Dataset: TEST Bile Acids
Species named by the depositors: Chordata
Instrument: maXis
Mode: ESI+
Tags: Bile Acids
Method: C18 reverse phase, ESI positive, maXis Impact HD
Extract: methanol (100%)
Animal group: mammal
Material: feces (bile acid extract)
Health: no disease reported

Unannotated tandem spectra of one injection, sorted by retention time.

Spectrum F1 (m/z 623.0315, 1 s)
623.0317 [100]  558.0157 [31]  540.0054 [96]  477.9893 [33]  475.9924 [19]  455.9870 [18]  415.9719 [12]  413.9763 [13]  393.9706 [19]  331.9534 [10]

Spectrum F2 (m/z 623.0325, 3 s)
623.0318 [98]  558.0164 [31]  541.0099 [12]  540.0061 [100]  477.9896 [35]  475.9944 [22]  455.9872 [16]  413.9778 [13]  393.9700 [21]  331.9536 [12]

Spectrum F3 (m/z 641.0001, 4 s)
637.9839 [11]  603.0177 [13]  602.0189 [100]  582.0237 [7]  482.1149 [7]  451.1808 [7]  309.9390 [7]

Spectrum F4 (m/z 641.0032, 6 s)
622.0704 [11]  603.0293 [17]  602.0288 [100]  542.0037 [10]  453.9855 [11]

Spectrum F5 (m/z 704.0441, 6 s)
685.9752 [7]  645.0161 [26]  644.9437 [5]  644.0097 [100]  602.0220 [22]  584.9828 [5]

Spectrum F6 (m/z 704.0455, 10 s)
645.0117 [9]  644.0104 [100]  603.0211 [6]  602.0181 [23]  582.0282 [5]

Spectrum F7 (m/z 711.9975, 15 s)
296.0660 [64]  286.9570 [9]  281.0955 [10]  280.0928 [100]  260.0219 [9]  258.9012 [9]  236.9938 [23]  221.0166 [54]  122.9249 [10]  104.1085 [20]

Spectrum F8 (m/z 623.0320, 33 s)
623.0329 [100]  558.0164 [31]  540.0064 [89]  477.9896 [37]  475.9941 [21]  455.9873 [16]  415.9725 [11]  413.9780 [11]  393.9693 [19]  331.9537 [10]

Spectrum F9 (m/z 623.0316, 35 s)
623.0322 [100]  558.0162 [34]  541.0104 [12]  540.0069 [98]  477.9903 [33]  475.9949 [20]  455.9872 [19]  415.9732 [14]  413.9760 [11]  393.9710 [18]

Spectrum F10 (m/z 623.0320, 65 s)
623.0317 [100]  558.0156 [31]  541.0085 [11]  540.0059 [97]  477.9889 [37]  475.9941 [19]  455.9874 [17]  415.9719 [13]  413.9753 [13]  393.9706 [19]

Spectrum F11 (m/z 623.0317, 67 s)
623.0319 [100]  558.0175 [29]  541.0098 [11]  540.0058 [95]  477.9896 [32]  475.9935 [19]  455.9878 [15]  415.9716 [13]  413.9769 [13]  393.9700 [17]

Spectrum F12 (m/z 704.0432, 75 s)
685.9669 [9]  646.0257 [5]  645.0258 [12]  644.0128 [100]  622.0677 [5]  602.0240 [17]  587.9177 [5]  582.0240 [9]  340.9279 [6]

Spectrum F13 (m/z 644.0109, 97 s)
644.0105 [100]  637.9566 [7]  602.0349 [18]  551.8144 [6]  520.0019 [6]  517.9908 [6]  477.9887 [6]  207.9447 [6]

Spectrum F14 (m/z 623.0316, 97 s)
623.0322 [100]  558.0165 [29]  541.0074 [10]  540.0063 [94]  477.9889 [36]  475.9935 [22]  455.9866 [17]  415.9725 [13]  413.9754 [12]  393.9706 [20]

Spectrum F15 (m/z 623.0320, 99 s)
623.0317 [100]  558.0166 [31]  541.0089 [11]  540.0060 [91]  477.9882 [35]  475.9924 [20]  455.9879 [16]  415.9724 [12]  393.9702 [19]  331.9537 [10]

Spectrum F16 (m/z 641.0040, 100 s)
640.9971 [15]  622.0362 [11]  603.0172 [40]  602.0183 [100]  540.0088 [16]

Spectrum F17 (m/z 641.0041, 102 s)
640.9994 [11]  607.8016 [14]  603.0364 [26]  602.0210 [100]  393.9707 [11]

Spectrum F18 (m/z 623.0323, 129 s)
623.0322 [100]  558.0161 [32]  541.0081 [11]  540.0062 [93]  477.9890 [39]  475.9939 [21]  455.9869 [19]  415.9727 [13]  413.9770 [13]  393.9705 [19]

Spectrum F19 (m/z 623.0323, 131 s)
623.0307 [100]  558.0168 [27]  541.0087 [11]  540.0061 [89]  477.9891 [34]  475.9937 [21]  455.9882 [15]  415.9728 [13]  413.9773 [11]  393.9700 [18]

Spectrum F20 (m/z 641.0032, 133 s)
603.0172 [24]  602.0270 [100]  518.0021 [14]  505.8704 [9]  333.0399 [9]  194.9703 [10]  126.0271 [10]

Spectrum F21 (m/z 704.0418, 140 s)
645.0167 [9]  644.0132 [100]  602.0233 [15]  600.9954 [4]  393.9685 [4]  327.1522 [4]

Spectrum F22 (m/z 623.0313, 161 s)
623.0317 [100]  558.0170 [32]  541.0096 [10]  540.0068 [91]  477.9889 [33]  475.9941 [20]  455.9883 [17]  415.9723 [13]  413.9757 [12]  393.9713 [19]

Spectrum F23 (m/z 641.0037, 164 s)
641.0067 [15]  603.0289 [35]  602.0250 [100]  540.0005 [26]  405.1375 [12]  334.9599 [14]  311.9536 [15]  309.9882 [12]

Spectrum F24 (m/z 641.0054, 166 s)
641.0006 [16]  603.0297 [18]  602.0222 [100]  582.0196 [17]  561.7316 [7]  540.0075 [7]  518.0027 [7]  484.8338 [8]  322.9842 [8]

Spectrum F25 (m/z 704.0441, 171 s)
645.0140 [28]  644.0098 [100]  622.0289 [6]  602.0309 [11]  521.0545 [5]

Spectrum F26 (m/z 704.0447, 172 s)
645.0117 [15]  644.0127 [100]  602.0239 [8]  582.0112 [6]  463.2600 [5]  308.9128 [5]  275.0225 [5]  218.9658 [5]

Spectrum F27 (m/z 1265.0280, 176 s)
1122.0526 [5]  645.0195 [24]  644.0111 [100]  622.0286 [14]

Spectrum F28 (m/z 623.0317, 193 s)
623.0324 [100]  558.0167 [29]  541.0106 [9]  540.0062 [92]  477.9889 [32]  475.9933 [20]  455.9890 [16]  415.9717 [12]  413.9753 [13]  393.9703 [18]

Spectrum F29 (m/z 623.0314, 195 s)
623.0309 [100]  558.0166 [30]  541.0081 [11]  540.0056 [97]  477.9884 [36]  475.9929 [18]  455.9869 [18]  415.9720 [13]  413.9777 [13]  393.9699 [20]

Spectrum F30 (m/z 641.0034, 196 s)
602.0215 [100]  402.1744 [10]

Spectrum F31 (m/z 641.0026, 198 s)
621.1774 [12]  603.0258 [21]  602.0221 [100]  582.0115 [16]  519.9962 [12]  479.9988 [12]  451.0180 [11]  409.8556 [12]  338.9980 [15]

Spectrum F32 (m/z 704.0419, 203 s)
702.4095 [7]  701.3932 [11]  646.0064 [7]  645.0192 [12]  644.0114 [100]  640.9776 [6]  602.0365 [15]  537.9998 [5]  408.9638 [6]  190.0488 [6]

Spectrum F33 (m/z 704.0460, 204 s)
645.0197 [28]  644.0078 [100]  622.0385 [9]  602.0213 [11]  528.2296 [5]  388.0070 [6]  348.9858 [7]  281.1156 [6]  169.9921 [6]

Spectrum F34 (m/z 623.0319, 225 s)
623.0319 [100]  558.0166 [30]  541.0073 [10]  540.0063 [94]  477.9890 [34]  475.9938 [19]  455.9875 [17]  415.9711 [13]  413.9763 [13]  393.9704 [19]

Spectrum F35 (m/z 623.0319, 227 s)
623.0322 [100]  558.0182 [28]  540.0065 [88]  477.9904 [33]  475.9935 [20]  455.9879 [16]  415.9733 [13]  413.9762 [10]  393.9709 [17]  331.9547 [11]

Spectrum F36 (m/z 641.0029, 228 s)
622.0327 [20]  606.3674 [15]  603.0251 [22]  602.0228 [100]  600.1970 [12]  352.9636 [12]  334.8904 [12]  304.9110 [12]  245.9452 [14]  238.0530 [12]

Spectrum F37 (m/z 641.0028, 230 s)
641.0022 [12]  603.0439 [17]  602.0211 [100]  585.2127 [20]  582.0233 [24]  359.1308 [11]

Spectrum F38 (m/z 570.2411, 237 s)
570.2430 [100]  552.2433 [11]  518.2797 [11]  501.2371 [9]  500.2375 [12]  492.2995 [8]  491.3410 [8]  473.3311 [7]  402.8483 [7]  148.0035 [17]

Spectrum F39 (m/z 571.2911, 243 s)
493.3430 [4]  492.3370 [29]  491.3347 [100]  489.3180 [3]  474.3231 [16]  473.3207 [28]  455.3112 [11]  199.0116 [3]  120.0816 [2]

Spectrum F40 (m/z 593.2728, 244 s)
593.2736 [100]  591.2502 [7]  471.3112 [6]  391.1689 [5]  142.9377 [22]  124.0447 [5]

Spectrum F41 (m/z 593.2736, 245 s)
593.2733 [100]  591.2443 [4]  574.2390 [3]  447.1024 [3]  425.9544 [3]  336.2260 [3]  253.1907 [4]  251.1806 [4]  241.1910 [4]  142.9375 [9]

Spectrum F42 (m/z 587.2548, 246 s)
587.2548 [100]  569.2458 [11]  558.0168 [8]  551.2354 [9]  507.2945 [5]  491.3385 [7]  490.2832 [5]  489.2776 [9]  471.2714 [8]  186.0801 [4]

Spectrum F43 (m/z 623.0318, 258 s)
623.0317 [100]  558.0164 [28]  541.0087 [10]  540.0057 [85]  477.9889 [30]  475.9935 [16]  455.9869 [15]  415.9727 [10]  413.9768 [11]  393.9706 [16]

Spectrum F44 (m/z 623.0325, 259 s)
623.0315 [100]  558.0162 [27]  541.0089 [10]  540.0057 [87]  477.9893 [33]  475.9939 [18]  455.9873 [16]  415.9724 [11]  413.9769 [11]  393.9704 [17]

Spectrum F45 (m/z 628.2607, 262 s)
605.2398 [23]  588.2317 [24]  587.2342 [52]  569.2156 [28]  507.2741 [56]  490.2659 [41]  489.2645 [100]  472.2643 [23]  471.2555 [89]  453.2443 [40]

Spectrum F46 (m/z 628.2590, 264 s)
605.2432 [29]  589.2635 [23]  587.2335 [53]  569.2214 [30]  507.2760 [69]  490.2694 [37]  489.2660 [89]  472.2559 [39]  471.2566 [100]  453.2445 [44]

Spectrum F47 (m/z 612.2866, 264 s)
608.3013 [23]  608.2835 [21]  607.2817 [84]  590.2746 [28]  589.2717 [100]  572.2607 [28]  571.2571 [88]  553.2559 [18]  534.3918 [15]  473.2907 [13]

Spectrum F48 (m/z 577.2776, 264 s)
577.2773 [100]  574.3359 [3]  426.0226 [3]  266.0761 [2]  248.0236 [2]  175.1496 [3]  160.9453 [3]  142.9383 [33]  127.1086 [2]

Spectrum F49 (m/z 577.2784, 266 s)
577.2762 [100]  474.0135 [6]  402.7880 [5]  311.1187 [7]  295.2048 [5]  256.1015 [5]  254.1986 [7]  198.1502 [6]  144.9335 [7]  142.9376 [36]

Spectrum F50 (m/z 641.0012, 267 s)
602.0254 [100]  582.0169 [20]  562.3784 [45]  551.8385 [17]  540.0014 [30]  381.3123 [21]

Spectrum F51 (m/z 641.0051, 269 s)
630.9872 [21]  611.2324 [24]  603.2145 [29]  603.0310 [29]  602.0213 [100]  587.2189 [25]  585.2136 [28]  582.0106 [29]  562.3840 [34]  540.0018 [25]

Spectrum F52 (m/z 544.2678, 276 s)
544.2665 [100]  542.2476 [6]  541.2470 [3]  518.2234 [5]  510.2011 [2]  480.5051 [3]  428.8082 [3]  356.0662 [2]  333.9456 [2]

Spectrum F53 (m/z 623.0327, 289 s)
623.0319 [100]  558.0165 [32]  540.0054 [98]  477.9889 [39]  475.9933 [22]  455.9865 [20]  415.9723 [13]  413.9771 [14]  393.9703 [22]  331.9536 [12]

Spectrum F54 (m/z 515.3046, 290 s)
434.3344 [17]  433.3273 [48]  415.3215 [34]  398.3109 [25]  397.3082 [100]  379.3023 [33]  269.1920 [23]  177.1274 [43]  159.1156 [19]  97.0660 [18]

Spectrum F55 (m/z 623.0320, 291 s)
623.0320 [96]  558.0168 [34]  540.0059 [100]  477.9889 [38]  475.9928 [19]  455.9867 [20]  415.9716 [14]  413.9765 [13]  393.9698 [20]  331.9526 [11]

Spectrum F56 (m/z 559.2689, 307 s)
559.2670 [32]  557.2746 [45]  556.2615 [25]  540.2645 [36]  538.2616 [39]  521.2460 [15]  520.2459 [24]  255.2117 [16]  173.1349 [18]  142.9365 [100]

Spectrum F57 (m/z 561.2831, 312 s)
561.2833 [100]  559.2667 [2]  441.3354 [1]  234.1541 [1]  228.1253 [1]  148.0084 [1]  144.9335 [1]  142.9392 [21]  111.0840 [1]

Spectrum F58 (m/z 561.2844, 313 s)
561.2838 [100]  559.2657 [15]  401.1736 [4]  142.9385 [53]  95.0849 [4]  95.0100 [5]

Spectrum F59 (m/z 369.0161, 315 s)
353.9659 [6]  347.0056 [6]  333.9578 [6]  300.9815 [7]  269.2691 [7]  268.2613 [100]  181.0128 [6]

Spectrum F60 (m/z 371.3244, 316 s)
369.3025 [4]  332.9386 [3]  271.9331 [3]  270.2653 [3]  269.9370 [4]  269.2666 [12]  268.2635 [100]  247.9341 [5]  147.1203 [3]

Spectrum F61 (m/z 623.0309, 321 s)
623.0323 [96]  558.0173 [34]  541.0061 [12]  540.0062 [100]  477.9898 [41]  475.9919 [24]  455.9881 [20]  415.9720 [13]  413.9761 [15]  393.9706 [25]

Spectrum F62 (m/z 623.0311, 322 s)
623.0316 [97]  558.0161 [33]  541.0060 [12]  540.0057 [100]  477.9894 [36]  475.9930 [20]  455.9885 [18]  415.9714 [13]  413.9748 [13]  393.9697 [22]

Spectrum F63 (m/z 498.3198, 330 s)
327.3066 [22]  326.3045 [100]  323.2533 [18]  308.2953 [10]  284.2919 [9]  266.2852 [48]  185.0750 [21]  184.0727 [88]  124.9999 [8]  104.1071 [35]

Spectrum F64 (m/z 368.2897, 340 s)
368.2897 [78]  348.3243 [3]  340.3100 [2]  323.2841 [4]  322.2800 [5]  286.1364 [2]  267.0137 [3]  227.2551 [20]  226.2523 [100]  126.0689 [4]

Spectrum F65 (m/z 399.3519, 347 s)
297.2993 [23]  296.2951 [100]  216.1848 [6]  201.1631 [6]  175.1485 [12]  161.1344 [7]  159.1146 [6]  147.1202 [7]  133.9709 [9]  115.9630 [9]

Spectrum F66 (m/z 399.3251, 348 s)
373.9659 [6]  297.2950 [19]  296.2939 [100]  203.1765 [7]  161.1325 [9]  151.9809 [15]  135.1177 [6]  133.9702 [15]  115.9632 [12]  95.0880 [9]

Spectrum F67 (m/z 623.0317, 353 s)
623.0312 [94]  558.0159 [33]  541.0089 [12]  540.0056 [100]  477.9883 [39]  475.9945 [21]  455.9871 [17]  415.9721 [13]  393.9705 [22]  331.9531 [12]

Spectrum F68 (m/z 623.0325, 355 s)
623.0314 [100]  558.0164 [32]  541.0097 [11]  540.0062 [89]  477.9890 [35]  475.9943 [20]  455.9850 [18]  415.9731 [14]  413.9761 [13]  393.9713 [18]

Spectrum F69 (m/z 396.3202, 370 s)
396.3220 [100]  378.3074 [1]  350.3160 [6]  282.2887 [2]  279.2872 [1]  256.2852 [3]  255.2871 [8]  254.2836 [64]  115.0505 [2]  111.1164 [2]

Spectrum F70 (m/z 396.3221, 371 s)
396.3223 [100]  351.3194 [3]  350.3200 [6]  255.2896 [11]  254.2849 [71]  115.0518 [3]

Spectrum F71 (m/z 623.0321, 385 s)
623.0314 [100]  558.0168 [34]  541.0082 [11]  540.0057 [97]  477.9890 [41]  475.9937 [23]  455.9861 [20]  415.9720 [15]  393.9691 [22]  331.9540 [12]

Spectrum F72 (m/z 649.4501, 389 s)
649.4482 [100]  523.8220 [2]  184.0725 [3]  177.1147 [1]  165.1663 [2]  133.0877 [2]  124.9409 [2]

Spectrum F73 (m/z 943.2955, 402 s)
645.0118 [6]  644.0093 [11]  323.2747 [20]  322.2717 [100]

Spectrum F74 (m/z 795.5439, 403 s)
795.5441 [100]  731.9315 [4]  730.9339 [4]  729.9313 [9]  711.9122 [5]  709.9302 [7]  694.9322 [4]  494.2402 [5]  383.1671 [5]  184.0756 [12]

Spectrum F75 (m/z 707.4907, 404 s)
707.4908 [100]  644.0057 [1]  622.0250 [1]  398.0172 [1]  315.2226 [1]  258.9724 [1]  188.1001 [1]  184.0751 [1]  177.1131 [1]  146.0962 [1]

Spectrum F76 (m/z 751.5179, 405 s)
751.5213 [100]  711.9290 [5]  201.1083 [4]  184.0715 [10]  176.0686 [3]

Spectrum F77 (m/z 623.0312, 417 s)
623.0322 [100]  558.0157 [33]  540.0063 [100]  477.9889 [42]  475.9936 [22]  455.9883 [18]  415.9731 [17]  413.9760 [15]  393.9702 [22]  331.9554 [12]

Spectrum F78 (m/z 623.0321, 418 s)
623.0330 [92]  558.0167 [34]  541.0082 [11]  540.0063 [100]  477.9905 [40]  475.9932 [20]  455.9876 [18]  415.9718 [11]  413.9781 [15]  393.9694 [21]

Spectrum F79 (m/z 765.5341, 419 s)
765.5303 [100]  721.8928 [5]  695.9741 [7]  677.9701 [5]  622.0143 [7]  602.0276 [5]  237.9660 [5]  184.0687 [10]

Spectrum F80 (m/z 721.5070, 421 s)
721.5077 [100]  332.8646 [1]  309.0780 [2]  184.0711 [2]  133.0848 [3]

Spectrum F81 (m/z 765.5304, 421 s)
765.5297 [100]  484.1154 [4]  357.2479 [3]  341.3053 [3]  285.2745 [3]  184.0719 [12]  175.9824 [4]  148.9394 [4]  135.0923 [4]

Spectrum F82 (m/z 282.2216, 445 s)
282.2226 [100]  252.9393 [4]  241.1213 [4]  211.1364 [28]  210.1280 [11]  184.1136 [4]  149.1336 [4]  135.1002 [11]  134.0952 [45]  107.0865 [5]

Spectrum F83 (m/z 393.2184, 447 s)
365.1924 [20]  348.1984 [19]  347.1879 [100]  329.1815 [44]  327.1605 [69]  325.1437 [24]  311.1647 [25]  307.1346 [29]  189.0035 [25]  174.9872 [19]

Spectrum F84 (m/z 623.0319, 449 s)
623.0317 [100]  558.0172 [34]  541.0104 [15]  540.0054 [97]  477.9895 [43]  475.9929 [23]  455.9871 [20]  415.9722 [12]  413.9749 [19]  393.9698 [24]

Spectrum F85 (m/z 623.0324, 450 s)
623.0320 [98]  558.0148 [35]  541.0073 [11]  540.0059 [100]  477.9892 [39]  475.9941 [23]  455.9861 [21]  415.9732 [13]  413.9748 [15]  393.9711 [21]

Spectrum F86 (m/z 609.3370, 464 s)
609.3388 [100]  327.0678 [4]  176.0185 [5]

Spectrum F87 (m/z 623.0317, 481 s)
623.0320 [98]  558.0174 [33]  540.0063 [100]  477.9893 [39]  475.9947 [21]  455.9885 [20]  415.9723 [12]  413.9763 [16]  393.9706 [23]  331.9552 [12]

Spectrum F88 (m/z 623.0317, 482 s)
623.0318 [100]  558.0159 [32]  541.0084 [12]  540.0059 [98]  477.9895 [39]  475.9921 [22]  455.9858 [18]  415.9727 [13]  413.9756 [15]  393.9709 [24]

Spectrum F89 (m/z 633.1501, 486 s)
633.1507 [100]  362.0259 [13]  359.0624 [11]  357.0755 [23]  356.0529 [8]  355.0823 [11]  305.0123 [10]  301.0612 [11]  299.0594 [10]  285.0092 [8]

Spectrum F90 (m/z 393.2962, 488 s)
393.2975 [17]  327.1559 [2]  281.1680 [7]  190.0528 [3]  150.0265 [13]  149.0232 [100]  121.0269 [4]

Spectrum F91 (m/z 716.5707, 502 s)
536.5055 [9]  519.5005 [7]  518.4905 [23]  506.4938 [4]  283.2864 [5]  282.2772 [6]  265.2758 [13]  264.2684 [100]  253.2696 [6]  252.2691 [16]

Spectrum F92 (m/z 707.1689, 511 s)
707.1702 [100]  360.0277 [9]  358.0597 [11]  357.0658 [19]  355.0693 [16]  301.0603 [11]  300.0658 [13]  299.0656 [14]  223.0616 [15]  184.0748 [11]

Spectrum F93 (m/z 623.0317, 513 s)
623.0321 [100]  558.0168 [33]  541.0085 [12]  540.0069 [91]  477.9904 [34]  475.9938 [24]  455.9870 [19]  415.9732 [12]  413.9762 [16]  393.9707 [20]

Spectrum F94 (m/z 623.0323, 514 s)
623.0316 [97]  558.0167 [35]  541.0084 [13]  540.0057 [100]  477.9892 [38]  475.9923 [22]  455.9866 [19]  415.9732 [12]  413.9774 [14]  393.9715 [19]

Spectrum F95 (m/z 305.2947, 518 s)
305.2939 [100]  277.2670 [6]  212.2345 [10]  105.0731 [5]  96.0640 [6]  95.0610 [11]

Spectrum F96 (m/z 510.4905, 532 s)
283.2965 [5]  282.2771 [21]  265.2710 [15]  264.2686 [100]  254.2458 [18]  252.2665 [7]  237.2382 [19]  236.2366 [79]  224.2380 [11]  97.1027 [4]

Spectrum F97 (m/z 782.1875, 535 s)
356.0761 [6]  333.1644 [6]  300.0576 [7]  287.0097 [5]  225.0609 [6]  185.0795 [5]  184.0737 [100]  168.0634 [6]

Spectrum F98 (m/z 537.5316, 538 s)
284.9973 [5]  283.2814 [26]  282.2787 [100]  281.2968 [22]  280.2696 [5]  264.2654 [14]  263.2544 [17]  262.2520 [34]  179.1029 [8]  163.1116 [6]

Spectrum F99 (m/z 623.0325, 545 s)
623.0322 [100]  558.0162 [34]  541.0096 [10]  540.0054 [100]  477.9886 [36]  475.9925 [21]  455.9863 [20]  415.9717 [15]  413.9764 [15]  393.9692 [19]

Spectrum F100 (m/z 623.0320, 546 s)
623.0322 [100]  558.0163 [33]  541.0084 [13]  540.0058 [97]  477.9892 [41]  475.9932 [23]  455.9872 [20]  415.9725 [14]  413.9767 [16]  393.9708 [20]
